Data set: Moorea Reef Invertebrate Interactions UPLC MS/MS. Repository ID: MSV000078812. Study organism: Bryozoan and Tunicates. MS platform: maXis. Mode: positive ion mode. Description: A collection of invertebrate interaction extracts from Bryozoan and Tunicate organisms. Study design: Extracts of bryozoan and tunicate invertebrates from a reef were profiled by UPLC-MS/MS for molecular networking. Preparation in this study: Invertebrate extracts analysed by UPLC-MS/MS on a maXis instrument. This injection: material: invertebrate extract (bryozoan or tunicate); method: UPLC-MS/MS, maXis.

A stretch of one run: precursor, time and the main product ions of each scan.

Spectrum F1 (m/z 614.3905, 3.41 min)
mz,intensity
313.1870,100
285.1923,95
398.2793,82
189.1190,69
314.1999,66
284.1954,59
199.1788,56
426.2709,45
288.9327,44
511.3777,43
354.2639,41
213.0796,41
228.1919,41
253.1838,39
227.1743,38
357.2426,36
169.1090,35
327.2363,35
511.3417,34
185.1214,33
200.0995,32
462.8720,32
355.2360,31
366.9351,31
408.2712,31
427.2651,30
431.0250,30
266.9655,30
374.1289,30
408.2190,29
468.5033,28
370.0276,27
399.2818,27
254.1880,27
382.2554,27
286.1940,26

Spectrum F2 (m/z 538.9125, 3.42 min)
mz,intensity
498.4911,100
507.4920,85
451.4932,58
480.4885,32
395.4805,31
442.4886,28
433.4854,26
499.1458,25
376.0704,24
480.9797,23
499.4881,23
447.8773,22
444.4659,22
386.0367,21
498.5550,21
489.4749,20
499.0125,20
508.0010,19
403.3670,18
429.3789,18
429.7706,18
134.0872,18
399.9588,18
411.8437,18
412.8656,18
443.8371,18
449.1831,17
428.8603,17
451.9991,17
410.8393,17
453.2347,17
465.8637,17
499.9861,17
537.3179,17
426.8603,16
497.1349,16

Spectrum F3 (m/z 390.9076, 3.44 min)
mz,intensity
149.0247,100
209.1437,36
325.9636,34
304.1353,33
373.9021,33
311.8879,32
354.8895,29
189.0995,29
329.2071,29
302.8670,28
332.0533,28
278.9789,27
364.3717,27
365.8920,26
215.0643,25
313.0798,25
182.0578,24
301.8917,24
389.2048,24
389.2440,23
336.8729,22
340.1004,22
137.0608,21
290.8868,21
351.1935,20
332.2237,20
295.1050,19
389.3029,18
371.1496,17
329.1529,16
333.8207,16
352.8765,16
218.9435,16
325.0987,16
283.1671,15
310.9157,15

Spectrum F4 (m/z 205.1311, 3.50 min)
mz,intensity
138.9665,100
146.9982,67
172.9666,65
156.9823,63
139.9658,57
137.9611,56
163.0144,54
174.9816,54
125.0731,51
198.9337,51
100.9307,49
133.9814,49
154.8013,49
157.9700,49
155.9566,48
138.9909,47
137.0003,45
133.0070,43
104.9585,40
149.0090,40
162.0559,39
188.9765,39
120.9525,38
105.9614,35
158.9691,31
194.9507,31
175.9377,13

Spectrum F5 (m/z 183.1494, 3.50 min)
mz,intensity
124.9713,100
142.9859,73
156.9717,73
106.9637,67
138.9640,59
97.9569,39
115.9643,39
133.9814,39
128.9305,35
116.9310,35
172.9901,35
104.0679,33
176.9734,33
99.9341,31
134.9408,30
171.0129,30
120.9394,29
154.9548,29
97.9853,27
122.9645,27
174.9810,27
152.9461,27
120.9787,25
100.9287,25
104.9626,25
181.0127,25
178.9927,22
145.0059,19
119.0157,17
96.8721,11
134.9108,10

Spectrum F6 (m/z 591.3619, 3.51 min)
mz,intensity
133.0844,100
499.7595,36
372.1581,33
321.3050,33
366.8667,33
452.8243,33
425.8461,32
353.1270,30
478.8536,29
231.1127,28
466.8174,26
471.0470,24
532.7635,22
358.1456,19
451.8387,19
561.7108,15
370.0125,14
436.3892,8
430.8517,6

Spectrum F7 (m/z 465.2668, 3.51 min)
mz,intensity
465.2644,100
355.3993,29
227.1416,22
330.7246,21
370.8815,20
351.2644,20
444.1726,20
171.0649,19
241.1893,19
292.9001,19
323.2224,19
325.9565,19
187.0674,19
201.1194,18
371.9011,18
390.0215,18
388.8949,17
320.9379,16
340.8492,15
342.9823,15
424.2346,15
284.2392,15
373.8714,15
393.0992,15
428.8477,15
432.8564,14
443.2550,14
284.8565,14
213.0507,13
253.2092,13
339.2024,12
332.8549,11
417.0226,11
350.8768,10
126.9530,10
390.9058,10

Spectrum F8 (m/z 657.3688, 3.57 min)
mz,intensity
657.3628,100
471.2887,12
554.8260,12
372.2502,10
591.2157,10
275.1089,10
524.4500,9
622.8600,9
302.8809,9
465.7050,8
484.8918,8
573.8670,8
582.9651,8
188.9819,8
536.9263,8
419.8380,7
605.9600,7
555.1868,7
543.8246,7
543.2960,7
539.2747,6
179.1151,6
490.7872,6
513.3002,6
528.8080,6
651.5009,6
654.7337,6
572.7764,5
607.5229,5
467.8020,5
574.9491,5
609.6868,5
303.1302,5
655.8080,5
590.7225,4
618.7122,4

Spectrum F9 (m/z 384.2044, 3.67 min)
mz,intensity
384.2040,100
295.1909,27
301.9198,26
317.8990,25
224.9232,25
202.2184,22
331.2147,21
346.1653,21
320.1726,20
341.2235,20
306.9309,20
381.1874,20
221.0325,19
315.2343,19
337.0852,19
291.2266,19
341.2505,19
363.2390,19
140.0671,18
295.1499,18
318.9034,18
297.9723,18
300.9012,18
381.6924,18
137.1285,17
308.8923,17
272.9002,16
333.2245,15
205.1316,14
271.9219,14
313.1992,14
345.2297,14
165.8199,14
323.2156,14
328.2087,14
364.9388,14

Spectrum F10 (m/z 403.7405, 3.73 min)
mz,intensity
364.9038,100
217.1023,95
287.1035,95
348.0698,90
175.1051,88
211.0899,88
300.9217,87
339.3932,85
346.8982,85
318.8748,83
326.8514,82
166.0965,78
124.0808,77
364.0418,73
133.0841,72
294.8423,70
296.8813,67
354.2119,67
362.9762,65
99.9879,63
204.0325,63
177.1058,62
359.2570,62
161.0927,58
250.9358,58
359.1666,58
253.1145,57
302.8777,55
384.9008,55
300.8906,50
385.0257,50
217.1492,48
377.9477,47
233.1280,38
377.2134,38

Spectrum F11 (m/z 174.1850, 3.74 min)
mz,intensity
156.9656,100
157.9612,41
138.9638,41
140.9595,40
138.9478,35
168.9256,28
167.9550,26
135.9780,26
146.9236,22
163.9605,21
116.9355,21
134.9802,21
136.9398,21
120.9435,21
48.9290,20
122.9469,20
166.9075,20
139.9564,20
158.9658,20
142.9821,19
117.9441,18
156.9407,18
115.9674,17
129.0616,12
104.9484,12
113.9012,10
56.0385,6
159.0795,5
106.9588,4

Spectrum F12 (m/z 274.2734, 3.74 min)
mz,intensity
234.9534,100
106.0862,41
144.0639,40
152.9520,38
211.0841,35
104.0700,31
186.9288,31
204.9284,30
212.2329,30
263.9973,30
196.9387,29
176.9444,28
130.9998,28
156.9743,28
270.9125,28
134.9452,26
235.9516,26
230.9254,24
139.0825,24
251.9039,24
257.2703,24
198.9289,23
168.9902,23
216.9399,22
192.9371,21
160.9388,20
121.0248,19
258.9287,19
128.9690,18
139.0332,17
212.9434,17
274.2728,17
134.9894,16
216.9646,16
152.0152,16
158.9240,10

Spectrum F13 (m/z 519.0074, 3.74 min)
mz,intensity
507.5073,100
498.4882,80
442.9899,68
433.4818,38
423.8417,37
440.8048,36
451.4981,34
395.4817,33
376.3717,32
451.3951,32
480.9868,32
424.4724,31
442.4828,30
388.8599,30
425.0346,30
416.3408,29
508.0102,29
394.3742,27
223.0388,26
489.5326,26
293.0826,25
442.5437,25
422.8677,24
427.8887,24
415.8783,24
457.1732,24
499.0042,24
415.1647,23
205.1306,22
367.8733,22
428.8520,22
443.0878,22
389.8489,21
405.0949,21
325.9028,20
420.8496,20

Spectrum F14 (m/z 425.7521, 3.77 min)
mz,intensity
313.2072,100
166.0899,97
339.4081,97
210.1145,91
263.0579,89
394.8684,89
295.1944,80
359.2421,80
328.9226,78
291.9399,77
321.0559,77
177.1139,73
205.1307,73
330.9566,73
265.0715,72
364.8433,72
347.9068,70
300.8840,67
406.1167,66
400.0471,64
314.2075,61
361.8330,59
172.1151,58
340.9709,58
157.0816,52
317.1335,48
319.9770,48
256.0629,39
332.9134,39
195.9993,27
229.2662,27
102.0690,25

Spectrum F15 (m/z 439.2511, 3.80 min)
mz,intensity
437.1883,100
184.0710,73
317.0626,65
144.0759,56
188.1028,56
311.9305,56
368.2169,54
395.2320,53
303.8964,50
313.1964,50
221.1389,47
177.1139,43
378.8639,41
381.0321,40
415.2217,40
401.9428,39
133.0865,38
345.2592,37
341.2279,36
239.1737,35
341.8601,35
390.9613,35
392.8197,34
393.1983,34
332.9713,33
379.8682,33
421.0090,33
280.9028,32
306.9518,32
348.1961,32
350.8809,32
364.9077,32
394.0901,32
184.8571,31
318.8998,30
359.2459,30

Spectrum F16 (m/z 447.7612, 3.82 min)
mz,intensity
190.1185,100
215.0587,100
274.9740,98
325.3502,96
133.0855,95
353.9351,91
439.0653,91
290.8906,89
445.2467,89
144.0785,88
326.1938,88
276.1130,86
391.1854,82
304.9408,79
336.8806,79
357.2130,79
392.1931,75
142.0893,73
400.8508,71
362.8589,62
374.1256,62
394.2163,61
297.9378,59
388.9149,59
372.9570,52
381.9876,52
386.8975,52
357.9991,50
415.2702,50
293.1201,48
217.2460,43
359.2421,43
341.8674,41
340.8679,34
393.9202,34
383.6688,29

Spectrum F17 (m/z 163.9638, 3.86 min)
mz,intensity
113.9988,100
142.9843,67
106.9649,64
116.9632,60
97.9904,57
124.9774,57
133.9775,53
123.0041,52
115.9671,50
115.9994,45
116.9331,42
140.0269,42
130.0032,40
121.0903,38
111.1269,37
132.1207,37
129.0615,35
74.1051,34
152.9508,30
114.0583,18

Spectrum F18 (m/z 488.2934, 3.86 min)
mz,intensity
488.2935,100
133.0949,44
197.9698,43
324.3496,40
410.8411,36
360.9023,36
240.9175,35
396.8265,35
412.3727,35
464.8597,34
332.8547,33
351.1412,33
124.0852,32
163.7999,31
446.6868,30
228.0808,29
394.8163,29
397.8217,29
357.6751,27
102.0548,26
301.0490,25
314.8595,25
362.8053,24
74.9980,22
341.2274,22
447.9109,22
428.8354,21
447.8562,21
280.1628,21
369.8746,21
430.8557,20
396.8860,18
470.2658,17
303.9756,16
290.9173,13
125.9800,13

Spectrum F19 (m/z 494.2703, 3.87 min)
mz,intensity
494.2655,100
177.1109,49
144.1234,34
359.6828,33
300.9041,30
309.1855,29
166.0887,29
375.0991,27
412.1465,27
219.0083,27
414.8523,27
325.1094,24
329.8966,24
432.8148,24
254.1436,23
347.4166,23
400.6910,23
397.4290,21
400.8304,20
305.1593,19
473.1903,19
133.0850,18
241.0873,18
302.8878,17
451.1538,17
330.1640,16
401.2526,16
452.1599,14
420.8288,13
275.0891,12
317.0904,11
426.2236,11
478.2747,11
490.2937,10

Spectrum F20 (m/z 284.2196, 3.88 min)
mz,intensity
234.9488,100
100.9906,59
260.9132,47
145.1064,43
217.1196,42
186.1136,40
208.0490,40
284.2155,36
236.8962,33
243.0739,30
237.8769,25
238.8165,19
182.9309,17
249.1238,12

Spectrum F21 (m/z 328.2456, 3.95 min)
mz,intensity
328.2477,100
150.0572,24
122.9534,22
272.9457,22
248.8949,21
254.1341,21
256.1802,20
268.8961,20
275.8946,20
234.9534,20
264.8994,20
204.0948,19
209.8691,19
294.9187,19
260.9230,17
91.0523,17
232.9395,17
99.0572,16
209.9642,16
133.1033,16
194.9034,15
136.1240,15
180.1680,15
309.2765,15
118.0002,14
234.8985,14
211.1909,14
276.8998,13
158.0850,8
227.0876,7
175.1471,4
202.0965,4

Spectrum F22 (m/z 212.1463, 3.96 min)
mz,intensity
106.9634,100
133.9783,73
115.9680,54
142.9831,53
163.9573,44
122.9490,43
130.0054,43
162.0153,40
170.9608,40
124.9707,39
90.9043,39
150.9624,39
145.0106,38
200.9445,38
155.9491,33
174.9734,33
157.9675,29
199.9336,29
116.9245,25
196.9943,25
164.9730,18
130.9050,11
145.0897,5

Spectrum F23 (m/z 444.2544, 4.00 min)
mz,intensity
141.0493,100
355.2121,78
304.8470,68
230.0914,62
400.2607,56
115.0333,54
169.0081,53
188.1135,53
282.9230,53
152.1452,52
282.8829,51
302.9296,51
314.8421,51
362.8852,50
185.0409,48
226.1447,48
298.9032,48
353.1832,48
260.0918,47
187.1083,45
119.1047,44
219.8422,44
422.8676,44
171.0702,43
194.1767,42
220.9702,41
342.9567,41
177.1111,40
262.9319,40
104.9973,39
110.0123,39
311.3615,39
130.9985,38
169.0445,37
217.1609,37
425.8874,36

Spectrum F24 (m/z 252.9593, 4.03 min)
mz,intensity
234.9510,100
198.9318,29
252.9601,27
216.9404,26
248.9389,25
235.9516,24
231.1036,20
236.9547,20
149.0114,19
184.9678,19
107.0822,18
227.0637,18
208.9194,17
130.9324,17
124.9930,16
193.1857,15
198.9561,15
95.0854,15
155.9219,15
191.9409,15
239.9307,15
141.1424,14
182.9903,14
134.1011,14
217.9588,14
131.0007,14
138.9628,14
186.9368,14
70.0762,13
198.0090,13
123.0924,13
140.9180,12
138.9347,12
158.0025,11
178.9155,11
142.0109,11

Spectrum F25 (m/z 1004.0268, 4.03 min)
mz,intensity
943.9915,100
550.1464,45
466.0142,43
859.6367,37
798.6749,34
881.6146,33
999.5663,29
620.8514,28
263.1253,27
794.7226,27
926.7537,25
945.0078,23
929.5229,18
941.3242,13
926.8869,12
894.3812,11
745.3860,5

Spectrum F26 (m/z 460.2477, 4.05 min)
mz,intensity
102.0535,100
102.0679,51
122.0750,35
231.9084,35
184.0862,34
458.2705,34
229.0700,32
143.0628,31
314.9159,30
365.8614,30
103.0558,29
118.9983,28
257.1934,28
312.0634,28
290.8392,26
57.9725,25
405.2265,25
423.2394,25
334.8438,24
370.8727,24
388.8947,23
253.1367,23
389.0869,23
359.2445,22
300.9005,21
322.8860,21
344.8817,21
324.2241,20
369.8860,18
311.9123,14
416.2631,14
377.8196,11
428.0569,10
379.1274,8
428.2791,7
252.9654,5

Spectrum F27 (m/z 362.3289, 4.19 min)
mz,intensity
300.2863,100
146.1127,74
132.0980,65
256.2567,45
362.3261,44
341.2423,42
275.8717,42
230.9435,41
344.3209,40
212.1488,39
212.9201,39
236.8996,38
250.9168,38
211.0696,36
212.2444,36
288.9093,36
133.0920,35
240.2667,35
248.9390,33
302.8811,33
198.8917,32
224.0945,31
233.9395,31
303.7263,31
333.2325,31
317.8881,30
260.9232,30
300.8774,30
118.0586,29
268.2216,29
282.8929,29
259.0695,28
310.9088,28
276.7677,27
341.8856,27
252.9151,26

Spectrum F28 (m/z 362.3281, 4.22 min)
mz,intensity
300.2863,100
256.2646,60
301.2843,43
285.3570,39
302.2894,33
295.8573,31
121.1013,30
209.0805,29
274.2684,28
211.0638,28
315.3611,28
362.3251,28
282.9597,27
269.9083,26
146.1194,25
207.0264,25
252.8834,25
214.9507,25
222.0566,25
359.2444,25
360.2604,24
198.0899,23
272.2628,22
294.9344,22
223.0951,21
272.9360,20
323.8700,20
234.8651,18
310.9684,18
264.9125,17
209.1696,14
286.9484,10
302.8879,9
341.2313,9
270.2253,8
253.9663,6

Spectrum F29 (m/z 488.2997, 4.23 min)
mz,intensity
102.0525,100
312.8615,76
386.8812,72
430.8927,72
224.1210,71
413.2697,71
201.0149,67
130.9983,59
300.1489,56
362.2712,55
428.8466,55
336.2561,54
156.0112,52
185.0379,52
432.8147,51
314.8523,50
350.8802,49
370.8812,49
447.8392,49
288.8786,48
360.2185,48
395.2313,46
397.4011,46
429.8611,46
289.1321,45
357.4305,45
412.8372,45
441.8739,45
425.0335,44
452.2612,44
471.2970,44
446.8658,42
141.0431,41
412.1383,40
417.2336,40
441.0214,40

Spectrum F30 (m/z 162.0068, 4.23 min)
mz,intensity
133.9799,100
124.9685,47
105.0685,42
134.9384,41
53.0076,39
104.0536,39
120.0202,36
132.0613,36
147.0897,36
138.0264,32
105.1195,11

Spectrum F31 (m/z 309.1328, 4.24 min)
mz,intensity
200.9444,100
230.0343,82
273.9323,82
214.9009,78
250.9701,78
190.9446,75
199.8548,74
288.9267,74
182.9471,72
252.9274,68
217.9880,61
293.9000,58
221.1148,57
249.9062,57
286.1132,57
161.0572,56
133.9652,54
230.9084,54
66.0531,53
186.1896,53
247.8948,53
271.1708,51
286.9246,51
203.0334,50
214.9359,50
307.2126,49
217.9381,47
258.1832,47
294.9204,46
204.1146,40
264.1553,39
246.9375,38
307.1464,38
152.9459,31
216.9409,31
292.9426,28

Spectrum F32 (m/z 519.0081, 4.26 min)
mz,intensity
451.4856,100
507.4893,54
409.9648,48
371.8510,43
442.4720,40
480.4880,38
339.9829,35
498.4897,35
330.8582,35
404.3542,35
445.2167,35
395.4875,32
284.8866,32
311.2558,32
341.3927,32
474.0733,32
424.4654,31
471.0898,31
150.9697,30
479.2015,30
184.0760,29
452.4897,29
386.8304,28
443.3511,28
507.1898,28
345.1182,26
395.9948,26
414.2610,24
228.0657,24
392.9137,24
414.8319,24
392.7047,23
404.4862,23
474.7968,23
516.2830,23
516.5089,23

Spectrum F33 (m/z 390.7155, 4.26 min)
mz,intensity
231.0158,100
323.9394,57
230.0145,44
299.1264,43
321.9379,37
131.1236,30
300.9041,24
372.9333,24
212.1023,24
332.2127,24
149.0204,23
231.1277,23
277.0785,22
311.1646,22
367.0722,22
303.9167,22
252.1026,21
354.8819,21
217.0552,20
347.1797,20
155.0884,20
280.8923,20
295.9187,19
277.1083,19
311.9440,19
388.2478,18
199.1426,18
219.0170,18
325.9325,18
335.3705,18
356.0331,18
388.3536,18
341.9405,17
193.0557,17
346.9052,17
383.7384,17

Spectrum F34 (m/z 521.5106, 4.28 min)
mz,intensity
451.4900,100
395.4817,87
184.0734,60
404.4824,43
442.4848,43
438.8440,42
439.2191,41
480.4765,41
234.9108,40
498.4869,40
72.8825,39
507.5000,39
187.1435,38
188.9901,36
489.0043,35
499.0082,35
402.2254,34
451.9947,34
519.3065,34
490.1177,33
501.2411,33
427.9213,30
445.3260,30
485.8689,30
250.2649,30
429.3255,30
516.4956,30
285.1419,29
340.2875,29
423.5097,29
490.1749,29
413.2576,28
424.4722,28
460.4960,28
422.8060,27
423.8741,26

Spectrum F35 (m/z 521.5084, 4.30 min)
mz,intensity
424.4706,100
498.4912,84
507.4968,82
442.4880,64
408.8827,56
368.9689,54
432.5008,54
404.4884,53
451.4882,47
380.9270,43
413.8971,42
171.0598,41
344.8821,41
387.0068,41
483.7758,39
133.0828,38
451.9911,38
480.9713,38
519.3294,38
347.1649,37
425.2309,37
386.9795,36
404.0467,36
499.0085,36
356.8896,34
365.1583,34
446.8553,34
478.2272,34
480.8012,34
433.8793,33
440.7755,33
519.2795,33
412.8942,32
424.9807,32
488.8286,32
430.1792,31

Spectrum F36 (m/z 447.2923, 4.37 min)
mz,intensity
447.2938,100
180.0827,20
148.0201,18
242.0984,17
168.0400,16
381.3618,16
352.0663,16
385.4003,16
316.9064,14
175.1129,13
322.0506,13
362.8889,13
422.1888,13
263.1769,13
195.1146,12
341.2317,12
287.1068,12
234.9078,12
310.2218,12
333.1017,12
308.0955,11
418.3275,11
414.8641,11
442.0039,11
369.0835,11
223.1248,10
242.1355,10
343.0155,10
343.0818,10
346.0502,10
357.0662,10
242.9160,9
353.8749,9
379.2091,9
337.2455,9
406.3888,8

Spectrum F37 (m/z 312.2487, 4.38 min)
mz,intensity
276.9046,100
258.8932,73
294.9185,68
271.9019,55
216.9382,53
252.9625,53
199.9759,50
205.9403,46
295.9086,45
244.0706,44
130.9984,43
242.9160,43
287.8015,43
278.9363,41
173.0529,40
233.9155,39
248.9483,39
277.9104,39
210.8818,38
78.0198,36
231.8814,36
259.8993,35
156.9667,33
264.9157,33
206.0088,32
178.9209,30
158.9265,24
230.9344,20
255.9639,8

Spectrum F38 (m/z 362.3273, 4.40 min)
mz,intensity
300.2910,100
256.2607,61
274.2690,57
146.1169,28
282.8803,24
330.3990,22
362.3281,21
132.1057,20
353.1568,19
292.9019,18
158.1351,18
239.9276,18
275.2706,18
301.2835,18
208.0951,17
200.9135,17
238.8474,17
254.8730,16
303.1406,16
93.8770,15
191.9740,15
262.9736,15
344.1361,15
302.2920,15
266.9558,14
190.9941,14
272.8965,14
297.8860,14
269.9245,13
271.9478,13
329.9003,13
231.9529,12
333.2250,12
360.1168,12
233.0974,12
274.9143,12

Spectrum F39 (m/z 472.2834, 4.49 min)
mz,intensity
141.0492,100
185.0400,33
330.0669,29
349.9463,23
170.0702,23
128.0378,22
95.0602,21
470.2707,21
429.3018,20
110.0770,19
115.0355,19
442.7907,19
137.0936,18
139.0333,18
205.0993,18
295.2147,18
167.0235,18
360.9329,18
428.2963,18
193.0559,17
308.9062,17
435.0237,17
308.8607,16
203.0790,16
394.8959,15
337.2458,15
426.1462,15
301.1357,15
269.1868,14
364.2620,14
386.8818,14
374.8338,13
387.9584,13
170.9376,13
346.9353,13
357.2206,13

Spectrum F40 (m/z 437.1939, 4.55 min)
mz,intensity
437.1929,100
320.8884,67
217.9385,66
330.8950,56
179.1816,55
168.0711,54
385.1274,54
342.8465,53
234.9142,52
240.9302,52
400.8510,49
411.1545,49
145.9417,48
284.8770,48
315.9586,48
387.1559,48
330.6526,47
233.2253,46
331.2099,45
343.1338,45
405.1793,45
303.1237,44
187.9828,43
316.8148,43
328.3132,43
371.0774,43
435.3713,42
202.2127,37
350.8661,36
360.9293,35
152.0668,33
271.1550,33
171.0599,31
200.9251,31
380.8613,31
302.1376,30
